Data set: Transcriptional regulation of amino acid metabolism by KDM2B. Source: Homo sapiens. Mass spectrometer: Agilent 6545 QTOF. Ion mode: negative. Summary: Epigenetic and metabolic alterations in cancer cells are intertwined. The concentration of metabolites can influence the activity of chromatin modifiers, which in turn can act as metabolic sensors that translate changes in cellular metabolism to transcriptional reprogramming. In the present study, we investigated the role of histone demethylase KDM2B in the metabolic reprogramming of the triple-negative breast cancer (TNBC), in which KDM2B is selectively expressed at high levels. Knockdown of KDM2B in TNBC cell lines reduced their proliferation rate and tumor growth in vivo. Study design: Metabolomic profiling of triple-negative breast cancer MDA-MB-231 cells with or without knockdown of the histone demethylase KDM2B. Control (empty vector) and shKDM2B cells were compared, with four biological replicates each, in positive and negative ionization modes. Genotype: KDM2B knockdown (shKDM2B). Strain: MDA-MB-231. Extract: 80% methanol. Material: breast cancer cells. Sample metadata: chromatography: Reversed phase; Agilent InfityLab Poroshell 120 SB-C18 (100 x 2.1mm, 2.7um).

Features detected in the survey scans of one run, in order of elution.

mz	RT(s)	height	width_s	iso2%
307.9797	78	1.9e5	5	-
406.0753	78	1.7e5	4	-
281.9560	78	1.6e5	3	-
583.8758	78	1.3e5	3	-
245.9791	78	1.3e5	4	-
250.0210	78	1.2e5	3	-
365.9380	78	9.5e4	3	-
131.0336	78	8.8e4	24	-
641.8341	78	8.0e4	3	-
304.9443	78	7.6e4	5	-
180.0586	78	4.9e4	4	-
358.0080	78	4.4e4	5	-
188.0199	79	1.8e5	5	-
461.8727	79	1.5e5	4	-
459.8737	79	1.3e5	3	-
519.8312	79	1.2e5	3	-
339.9153	79	1.1e5	3	-
341.9123	79	1.1e5	3	-
247.9763	79	1.1e5	6	-
305.9354	79	1.0e5	3	-
457.8297	79	8.8e4	3	-
577.7877	79	8.6e4	3	-
585.8720	79	7.9e4	3	-
330.0501	79	6.2e4	5	-
367.9350	79	5.3e4	3	-
541.4299	79	4.8e4	6	-
164.8349	79	1.9e5	11	-
283.0785	79	1.1e5	3	-
759.1268	79	1.1e5	4	-
354.7798	79	1.0e5	5	-
544.9361	79	8.7e4	8	-
644.9895	79	7.9e4	6	-
845.9926	79	7.8e4	8	-
246.9158	79	5.4e4	6	-
368.0541	79	5.0e4	3	-
160.0605	80	3.8e5	6	-
201.8013	80	1.7e5	9	-
242.9843	80	1.5e5	3	-
468.7012	80	1.4e5	5	-
506.6742	80	1.4e5	6	-
412.7394	80	1.3e5	5	-
522.9535	80	1.3e5	8	-
470.6982	80	1.1e5	5	-
538.4104	80	8.7e4	3	-
344.0756	80	8.4e4	6	-
458.9480	80	7.9e4	6	-
400.6925	80	6.9e4	6	-
480.4506	80	6.0e4	7	-
568.3886	80	5.7e4	6	-
224.9332	80	5.5e4	3	-
622.5914	80	4.1e4	4	-
213.0100	81	3.0e5	3	-
274.1048	81	2.3e5	5	-
149.0444	81	2.2e5	7	-
234.9922	81	1.9e5	4	-
114.0546	81	1.3e5	9	-
482.9355	81	1.2e5	6	-
153.8674	81	1.2e5	3	-
292.9512	81	9.8e4	3	-
178.0362	81	9.7e4	4	-
221.0595	81	9.1e4	4	-
294.9484	81	8.4e4	3	-
560.5914	81	8.3e4	4	-
539.4095	81	7.8e4	4	-
155.8644	81	7.4e4	4	-
236.9893	81	6.9e4	3	-
584.6183	81	6.7e4	4	-
267.9630	81	6.1e4	6	-
440.6794	81	5.8e4	5	-
287.0524	81	5.8e4	7	-
602.8957	81	5.1e4	4	-
458.6516	81	4.6e4	4	-
484.9336	81	3.9e4	4	-
360.9714	81	2.5e5	7	-
805.9754	81	2.1e5	7	33
425.0813	81	2.0e5	5	-
444.6740	81	1.9e5	5	-
403.9988	81	1.7e5	12	-
863.9318	81	1.3e5	6	83
502.6338	81	1.3e5	6	-
447.0628	81	1.0e5	4	-
500.6357	81	9.8e4	6	-
380.0159	81	7.8e4	5	-
208.0280	81	7.6e4	4	-
537.3875	81	7.5e4	4	-
567.3660	81	7.2e4	4	-
859.8920	81	7.0e4	4	-
564.6329	81	7.0e4	5	-
510.4295	81	6.1e4	6	-
607.3363	81	5.6e4	4	-
476.8888	81	5.3e4	3	-
919.8477	81	5.2e4	3	-
508.4093	81	5.1e4	4	-
226.9489	81	4.9e4	7	-
923.8875	81	4.7e4	5	-
586.6157	81	4.4e4	4	-
498.6393	81	3.8e4	4	-
598.3663	81	3.8e4	5	-
439.7208	81	3.7e4	4	-
384.7179	82	2.4e5	8	-
424.9774	82	2.3e5	7	-
803.9288	82	2.0e5	5	-
801.9327	82	1.9e5	6	-
628.5584	82	1.3e5	4	-
657.0371	82	1.3e5	4	-
280.8266	82	1.1e5	6	-
266.0883	82	1.1e5	3	-
148.0061	82	1.1e5	4	-
656.0762	82	1.0e5	7	-
861.8879	82	9.6e4	4	-
704.0514	82	9.1e4	9	-
696.0457	82	8.8e4	7	-
205.8391	82	8.7e4	5	-
717.0187	82	8.4e4	4	-
701.9892	82	7.8e4	4	-
526.6591	82	7.6e4	5	-
644.0305	82	6.5e4	4	-
577.3580	82	6.3e4	3	-
688.5380	82	6.2e4	4	-
540.8937	82	5.6e4	4	-
594.3248	82	5.4e4	3	-
921.8916	82	4.9e4	4	-
715.9940	82	4.6e4	3	-
249.9924	82	4.5e4	4	-
714.9958	82	4.5e4	4	-
368.9997	82	4.5e4	9	-
480.9306	82	4.3e4	5	-
565.3448	82	4.0e4	3	-
479.4287	82	3.8e4	4	-
261.0728	83	3.0e5	6	-
116.9272	83	2.5e5	4	-
278.8298	83	2.5e5	6	-
140.9116	83	2.3e5	6	-
218.8733	83	1.8e5	8	-
405.0335	83	1.3e5	4	-
357.1047	83	1.3e5	4	-
407.0313	83	8.8e4	4	-
409.0760	83	8.2e4	6	-
418.9292	83	8.1e4	6	-
655.0683	83	7.7e4	7	-
338.7859	83	7.5e4	4	-
707.9967	83	7.2e4	6	-
548.3787	83	5.5e4	3	-
115.9193	83	5.4e4	4	-
119.9455	83	5.3e4	4	-
467.0339	83	5.0e4	4	-
578.3559	83	5.0e4	3	-
606.3368	83	4.9e4	4	-
506.3877	83	4.5e4	4	-
535.3669	83	4.1e4	4	-
418.1127	83	1.9e5	5	-
176.0361	83	1.0e5	5	-
201.0527	83	8.4e4	4	-
638.0641	83	5.2e4	4	-
395.0600	83	4.9e4	5	-
578.0130	84	2.0e5	3	-
589.0044	84	1.3e5	3	-
539.1401	84	7.5e4	3	-
742.2193	84	7.5e4	3	-
435.0458	84	5.3e4	3	-
236.0233	85	3.6e5	3	-
189.0204	85	3.1e5	3	-
380.0040	85	3.0e5	3	-
580.1667	85	2.6e5	3	-
247.0935	85	2.4e5	3	-
299.0374	85	2.3e5	4	-
749.0759	85	1.8e5	3	-
173.0922	85	1.7e5	3	-
158.0132	85	1.5e5	4	-
326.0651	85	1.5e5	3	-
387.1141	85	1.3e5	3	-
386.0169	85	1.2e5	3	-
290.0883	85	1.2e5	2	-
219.0312	85	1.2e5	3	-
381.9997	85	1.2e5	3	-
771.0558	85	1.1e5	3	-
420.0229	85	1.1e5	3	-
538.5318	85	9.5e4	3	-
276.0917	85	9.0e4	4	-
487.9877	85	8.9e4	3	-
476.0232	85	8.1e4	3	-
188.0242	85	7.5e4	3	-
601.0091	85	7.3e4	6	-
437.9616	85	7.1e4	3	-
598.9405	85	6.8e4	5	-
685.8776	85	6.6e4	5	-
616.0237	85	6.4e4	5	-
1020.9438	85	5.8e4	3	-
151.0601	85	5.5e4	4	-
308.9781	85	4.3e4	9	-
477.9843	86	3.1e5	3	-
515.9914	86	3.1e5	3	-
647.9294	86	3.0e5	11	-
481.9777	86	2.9e5	9	-
955.0031	86	2.7e5	3	-
933.0177	86	2.6e5	3	-
918.9990	86	2.1e5	3	-
869.0493	86	2.0e5	3	-
517.9671	86	1.9e5	3	-
175.0349	86	1.9e5	3	-
233.0778	86	1.9e5	4	-
243.0274	86	1.9e5	3	-
575.9511	86	1.8e5	3	-
627.9225	86	1.5e5	3	-
573.9510	86	1.5e5	3	-
498.9792	86	1.5e5	3	-
132.0291	86	1.3e5	4	-
998.9664	86	1.2e5	3	-
580.0492	86	1.1e5	3	-
211.0007	86	1.1e5	3	-
486.9820	86	1.1e5	3	-
336.0510	86	1.1e5	3	-
638.0315	86	8.9e4	2	-
734.4750	86	8.9e4	3	-
456.0765	86	8.6e4	5	-
376.0995	86	8.1e4	3	-
318.0944	86	8.0e4	3	-
763.4665	86	6.0e4	3	-
742.4699	86	5.6e4	3	-
590.1943	86	5.2e4	3	-
391.9197	86	4.5e4	3	-
568.5109	86	4.2e4	3	-
482.9608	86	2.9e5	15	-
119.0337	86	2.6e5	6	-
521.9588	86	2.3e5	6	-
976.9837	86	2.0e5	3	-
891.0316	86	1.8e5	3	-
501.9742	86	1.5e5	6	-
639.0299	86	1.0e5	6	-
663.9673	86	8.9e4	3	-
539.9942	86	7.9e4	5	-
913.0116	86	7.5e4	3	-
510.0038	86	7.2e4	4	-
764.0517	86	6.5e4	4	-
465.9820	86	6.3e4	8	-
129.0180	86	5.6e4	6	-
482.1031	86	5.4e4	3	-
528.4725	86	4.2e4	7	-
207.0504	87	3.5e5	21	-
661.9934	87	2.7e5	3	-
102.0182	87	2.4e5	5	-
201.0011	87	2.3e5	4	-
683.9744	87	2.1e5	3	-
274.0254	87	1.9e5	3	-
561.9771	87	1.7e5	5	-
203.1028	87	1.6e5	3	-
230.9909	87	1.6e5	3	-
705.9567	87	1.5e5	3	-
346.9768	87	1.5e5	3	-
196.0274	87	1.0e5	3	-
750.0581	87	1.0e5	3	-
583.9573	87	8.6e4	6	-
216.0191	87	8.6e4	3	-
762.0780	87	6.3e4	3	-
800.0298	87	5.7e4	3	-
794.0210	87	5.0e4	3	-
265.0376	87	5.0e4	3	-
370.8875	87	4.8e4	3	-
1034.9673	87	4.0e4	3	-
421.0070	88	3.1e5	3	-
250.9285	88	2.5e5	4	-
479.0331	88	2.2e5	3	-
310.9318	88	2.1e5	4	-
328.8718	88	1.7e5	3	-
235.0264	88	1.4e5	3	-
144.0289	88	1.4e5	6	-
408.9770	88	1.2e5	3	-
538.9620	88	1.2e5	9	-
308.8869	88	1.1e5	3	-
772.0420	88	8.3e4	3	-
390.8727	88	7.8e4	4	-
852.0087	88	7.6e4	5	-
368.8908	88	7.3e4	4	-
873.9913	88	6.9e4	5	-
126.0183	88	6.7e4	4	-
372.9322	88	6.4e4	3	-
312.9290	88	5.3e4	3	-
525.9651	88	5.0e4	5	-
601.9024	88	5.0e4	10	-
263.0584	88	4.4e4	4	-
350.9498	88	4.2e4	3	-
641.9173	88	3.7e4	6	-
382.9844	88	2.4e5	4	-
391.0157	88	2.2e5	4	-
665.8717	88	1.8e5	10	56
438.9465	88	1.6e5	4	88
669.9123	88	1.6e5	10	-
346.0209	88	1.5e5	3	-
332.9135	88	1.2e5	3	-
543.9432	88	1.1e5	9	-
579.9153	88	9.4e4	5	-
727.8693	88	8.5e4	8	-
344.0151	88	8.0e4	3	-
550.9557	88	7.7e4	8	-
485.1010	88	7.5e4	6	-
280.9424	88	7.4e4	4	-
496.9046	88	7.4e4	4	-
368.0036	88	6.9e4	3	-
498.9022	88	6.5e4	3	-
446.7870	88	5.6e4	3	-
613.9299	88	5.2e4	3	-
558.9042	88	5.1e4	3	-
514.0528	88	5.0e4	3	-
556.8590	88	4.9e4	4	-
345.0105	88	4.5e4	4	-
278.0548	88	4.5e4	4	-
178.9392	88	4.2e4	6	-
554.8635	88	4.0e4	4	-
187.0046	88	3.9e4	3	-
269.9588	89	2.9e5	4	-
587.9276	89	1.9e5	11	-
249.9736	89	1.9e5	5	-
162.0218	89	1.7e5	6	-
309.9771	89	1.4e5	5	-
266.0050	89	1.4e5	4	-
271.9557	89	1.1e5	4	-
302.0494	89	1.0e5	3	-
111.0185	89	1.0e5	7	-
169.9980	89	8.7e4	7	-
504.9431	89	6.9e4	13	-
617.9399	89	6.9e4	10	-
329.9145	89	6.9e4	4	-
331.9590	89	6.4e4	4	-
723.8300	89	5.7e4	10	-
385.8763	89	4.9e4	4	-
307.9323	89	4.0e4	6	-
481.1147	89	3.9e4	3	-
206.0010	90	2.5e5	3	-
261.9634	90	1.9e5	4	-
595.9581	90	1.3e5	11	-
327.9175	90	1.2e5	4	-
263.9604	90	1.2e5	4	-
244.0221	90	1.2e5	4	-
104.0338	90	1.1e5	6	-
287.9946	90	1.0e5	7	-
211.9993	90	9.3e4	5	-
258.0054	90	8.0e4	5	-
321.9184	90	7.5e4	4	-
319.9210	90	6.8e4	4	-
503.9591	90	6.6e4	15	-
352.7837	90	6.4e4	6	-
305.9354	90	5.9e4	5	-
387.8723	90	5.9e4	4	-
389.9182	90	5.0e4	4	-
316.8322	90	4.6e4	8	-
344.8198	90	4.0e4	8	-
685.0071	90	3.8e4	4	-
210.8417	90	3.7e5	7	-
272.8427	90	3.3e5	5	-
208.8444	90	2.9e5	7	-
216.9276	90	2.7e5	8	-
198.9172	90	2.6e5	10	-
278.8298	90	2.4e5	6	-
330.8016	90	2.3e5	6	-
587.0300	90	2.2e5	11	-
98.0233	90	1.9e5	6	-
274.8869	90	1.7e5	8	-
218.8733	90	1.7e5	9	-
328.8035	90	1.7e5	4	-
566.0516	90	1.6e5	24	-
220.8704	90	1.6e5	7	-
288.8589	90	1.6e5	7	-
326.7592	90	1.5e5	6	-
222.9151	90	1.5e5	9	-
388.7593	90	1.5e5	5	-
286.8612	90	1.4e5	7	-
276.8322	90	1.4e5	8	-
214.0325	90	1.2e5	4	-
386.7623	90	9.7e4	5	-
384.7181	90	9.2e4	6	-
390.7573	90	7.5e4	6	-
182.0215	90	7.2e4	5	-
292.8272	90	6.7e4	7	-
392.8020	90	6.3e4	5	-
162.9770	90	6.1e4	9	-
258.8733	90	5.9e4	11	-
230.0472	90	5.8e4	4	-
346.8174	90	5.5e4	6	-
350.7859	90	5.3e4	5	-
410.7418	90	5.3e4	5	-
390.1152	90	4.8e4	6	-
444.6741	90	4.6e4	5	-
725.8252	90	4.5e4	11	-
446.7178	90	4.4e4	4	-
442.6775	90	4.3e4	5	-
675.8997	90	4.2e4	8	-
279.9872	90	3.8e4	4	-
304.8535	90	3.8e4	7	-
382.7217	90	3.8e4	5	-
785.8288	90	3.7e4	6	-
432.8654	90	3.7e4	5	-
448.7154	90	3.6e4	3	-
217.0292	91	3.3e5	6	-
241.0051	91	1.9e5	3	-
155.0450	91	1.8e5	3	-
256.8761	91	1.8e5	11	-
228.9023	91	1.6e5	9	-
262.9876	91	1.3e5	4	-
306.9187	91	1.3e5	8	-
298.8872	91	1.1e5	9	-
